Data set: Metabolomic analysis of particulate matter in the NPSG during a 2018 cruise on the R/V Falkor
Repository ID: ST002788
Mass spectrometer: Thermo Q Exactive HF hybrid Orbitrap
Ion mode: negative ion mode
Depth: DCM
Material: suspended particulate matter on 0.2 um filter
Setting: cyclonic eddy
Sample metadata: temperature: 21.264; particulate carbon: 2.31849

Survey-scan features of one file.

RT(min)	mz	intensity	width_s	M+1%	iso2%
12.60	172.976	2.1e5	70	-	-
12.60	156.000	1.1e5	16	-	-
12.61	125.899	1.2e5	40	-	-
12.63	61.027	2.4e5	15	-	-
12.63	149.994	1.2e5	15	-	-
12.63	80.011	8.6e4	16	-	-
12.64	61.017	3.4e5	6	-	-
12.66	198.956	1.3e5	10	-	-
12.67	60.869	6.2e5	6	-	-
12.67	101.023	1.2e5	21	-	-
12.69	185.154	9.9e4	8	-	-
12.69	272.924	9.8e4	8	-	-
12.70	60.979	1.5e5	7	-	-
12.70	134.960	1.2e5	19	-	-
12.73	111.019	1.3e5	14	-	-
12.73	84.008	8.9e4	9	-	-
12.75	162.067	1.6e5	8	-	-
12.77	156.942	1.3e5	61	-	-
12.77	89.023	1.1e5	37	-	-
12.77	333.156	8.9e4	16	-	-
12.78	231.087	1.3e5	40	-	-
12.78	187.097	8.1e4	26	-	-
12.80	145.051	5.5e5	8	-	-
12.80	120.056	3.8e5	11	-	-
12.80	121.051	3.4e5	5	-	-
12.80	131.035	3.1e5	4	-	-
12.81	157.051	2.2e5	17	-	-
12.81	151.039	1.1e5	7	-	-
12.81	168.005	6.9e4	9	-	-
12.84	157.015	1.3e5	24	-	-
12.84	116.928	7.7e4	14	-	-
12.86	198.956	7.9e4	7	-	-
12.89	227.341	2.0e5	49	-	-
12.89	64.000	1.6e5	22	-	-
12.89	213.149	1.4e5	80	-	-
12.90	185.082	1.5e5	6	-	-
12.90	96.976	1.3e5	11	-	-
12.92	181.014	6.9e4	8	-	-
12.93	118.040	3.3e5	6	-	-
12.93	81.045	3.2e5	7	-	-
12.93	147.067	2.3e5	12	-	-
12.93	186.078	2.1e5	6	-	-
12.93	367.036	1.9e5	10	-	-
12.93	189.078	1.9e5	6	-	-
12.93	201.077	1.6e5	25	-	-
12.93	114.019	1.5e5	25	-	-
12.93	121.040	1.4e5	5	-	-
12.93	187.062	1.3e5	6	-	-
12.93	84.008	1.1e5	7	-	-
12.95	120.056	4.3e5	15	-	-
12.95	92.024	4.1e5	10	-	-
12.95	163.062	3.8e5	6	-	-
12.95	148.051	3.7e5	5	-	-
12.95	136.051	3.6e5	10	-	-
12.95	121.051	3.3e5	9	-	-
12.95	105.045	3.3e5	8	-	-
12.95	123.055	3.2e5	8	-	-
12.95	131.035	3.2e5	7	-	-
12.95	134.035	3.1e5	19	-	-
12.95	159.067	2.7e5	7	-	-
12.95	122.035	2.7e5	10	-	-
12.95	133.051	2.6e5	18	-	-
12.95	95.024	2.6e5	7	-	-
12.95	150.066	2.5e5	6	-	-
12.95	111.055	2.4e5	6	-	-
12.95	65.997	2.4e5	4	-	-
12.95	157.051	2.3e5	7	-	-
12.95	108.019	2.0e5	4	-	-
12.95	138.066	1.9e5	6	-	-
12.95	149.046	1.5e5	7	-	-
12.95	177.077	1.5e5	20	-	-
12.95	94.913	1.3e5	17	-	-
12.95	111.019	1.3e5	6	-	-
12.95	101.035	1.3e5	28	-	-
12.95	194.930	1.2e5	9	-	-
12.95	137.035	1.1e5	18	-	-
12.97	68.013	6.2e5	6	-	-
12.97	125.035	2.3e5	6	-	-
12.97	149.008	1.5e5	10	-	-
12.97	135.944	1.3e5	35	-	-
12.98	346.872	3.9e5	3	-	-
12.98	100.985	3.1e5	22	-	-
12.98	176.932	2.2e5	4	-	-
12.98	60.979	2.0e5	16	-	-
13.00	171.991	6.6e5	5	-	-
13.04	255.233	4.5e5	295	-	-
13.04	103.998	3.2e5	25	-	-
13.06	339.904	2.4e5	8	-	-
13.07	61.036	3.4e5	14	-	-
13.09	60.947	3.7e5	19	-	-
13.09	61.010	2.0e5	10	-	-
13.10	123.901	4.4e5	51	-	-
13.12	317.861	4.8e5	26	-	-
13.13	80.964	5.2e5	27	-	-
13.15	96.888	6.3e5	18	-	-
13.15	194.978	2.5e5	7	-	-
13.21	532.769	5.4e5	21	-	-
13.21	97.047	5.2e5	26	-	-
13.21	198.927	4.2e5	27	-	-
13.22	390.863	5.7e5	16	-	-
13.22	625.794	4.3e5	24	-	-
13.22	407.890	4.0e5	16	-	-
13.24	283.264	4.2e5	20	-	-
13.25	218.905	6.5e5	32	-	-
13.25	318.857	6.5e5	31	-	-
13.25	505.857	6.4e5	12	-	-
13.25	100.959	6.3e5	26	-	-
13.25	332.838	5.8e5	26	-	-
13.25	60.869	4.8e5	8	-	-
13.25	195.630	3.0e5	19	-	-
13.27	198.919	5.5e5	25	-	-
13.27	217.897	5.4e5	52	-	-
13.27	428.810	4.8e5	26	-	-
13.27	100.954	4.0e5	12	-	-
13.29	97.049	3.3e5	7	-	-
13.29	178.912	3.2e5	5	-	-
13.29	194.978	2.2e5	11	-	-
13.30	97.030	5.9e5	17	-	-
13.30	227.340	5.3e5	7	-	-
13.32	434.814	5.0e5	46	-	-
13.32	510.800	4.8e5	22	-	-
13.32	534.766	4.4e5	7	-	-
13.32	97.965	3.8e5	7	-	-
13.35	95.951	6.5e5	26	-	-
13.35	414.829	5.1e5	24	-	-
13.35	115.075	3.3e5	6	-	-
13.36	96.889	6.1e5	9	-	-
13.36	131.035	3.8e5	9	-	-
13.38	620.851	3.6e5	6	-	-
13.41	191.013	4.7e5	9	-	-
13.41	120.056	4.4e5	11	-	-
13.41	219.175	3.2e5	8	-	-
13.46	96.923	2.4e5	6	-	-
13.47	96.994	2.7e5	12	-	-
13.49	129.055	2.7e5	69	-	-
13.50	91.021	2.6e5	28	-	-
13.52	161.081	1.9e5	5	-	-
13.53	114.935	2.8e5	65	-	-
13.55	76.969	3.7e5	12	-	-
13.56	96.714	6.2e5	7	-	-
13.56	227.338	3.1e5	20	-	-
13.58	82.029	6.5e5	8	-	-
13.58	86.024	2.9e5	8	-	-
13.61	73.028	2.9e5	31	-	-
13.61	125.899	1.9e5	5	-	-
13.64	61.027	3.0e5	32	-	-
13.64	75.008	2.0e5	16	-	-
13.64	346.873	1.6e5	7	-	-
13.64	84.008	1.6e5	12	-	-
13.66	98.966	4.5e5	6	-	-
13.66	227.341	3.0e5	19	-	-
13.66	115.039	2.1e5	26	-	-
13.66	127.039	1.8e5	33	-	-
13.67	236.884	2.8e5	25	-	-
13.70	131.035	6.3e5	7	-	-
13.70	136.051	6.2e5	7	-	-
13.70	120.056	5.9e5	9	-	-
13.70	118.040	5.6e5	10	-	-
13.72	534.766	1.8e5	14	-	-
13.73	176.997	5.2e5	7	-	-
13.73	163.062	5.0e5	7	-	-
13.73	121.051	4.3e5	8	-	-
13.73	95.024	4.1e5	9	-	-
13.73	254.894	2.1e5	37	-	-
13.73	198.927	1.6e5	9	-	-
13.75	96.977	5.9e5	15	-	-
13.77	122.035	6.3e5	7	-	-
13.77	150.067	5.3e5	7	-	-
13.77	107.024	4.4e5	7	-	-
13.77	115.075	4.4e5	64	-	-
13.77	110.035	4.1e5	7	-	-
13.77	159.067	4.0e5	9	-	-
13.77	124.051	4.0e5	9	-	-
13.77	157.051	3.8e5	7	-	-
13.77	157.123	2.8e5	54	-	-
13.77	177.077	2.8e5	7	-	-
13.77	172.062	2.4e5	7	-	-
13.78	61.027	2.4e5	11	-	-
13.84	103.998	3.8e5	34	-	-
13.86	61.017	3.2e5	11	-	-
13.86	129.091	1.5e5	30	-	-
13.86	101.023	1.3e5	9	-	-
13.86	81.952	1.3e5	4	-	-
13.86	336.834	1.1e5	13	-	-
13.87	61.027	3.0e5	15	-	-
13.87	143.107	2.4e5	60	-	-
13.89	87.044	2.2e5	99	-	-
13.89	277.130	1.8e5	27	-	-
13.90	60.870	5.7e5	8	-	-
13.90	134.035	5.7e5	6	-	-
13.90	82.040	5.2e5	6	-	-
13.90	81.045	4.6e5	4	-	-
13.90	108.019	3.3e5	9	-	-
13.90	161.081	1.9e5	62	-	-
13.90	249.970	1.9e5	27	-	-
13.90	173.082	1.8e5	4	-	-
13.90	144.056	1.8e5	10	-	-
13.90	94.913	1.2e5	5	-	-
13.92	96.911	2.2e5	7	-	-
13.92	203.093	1.9e5	18	-	-
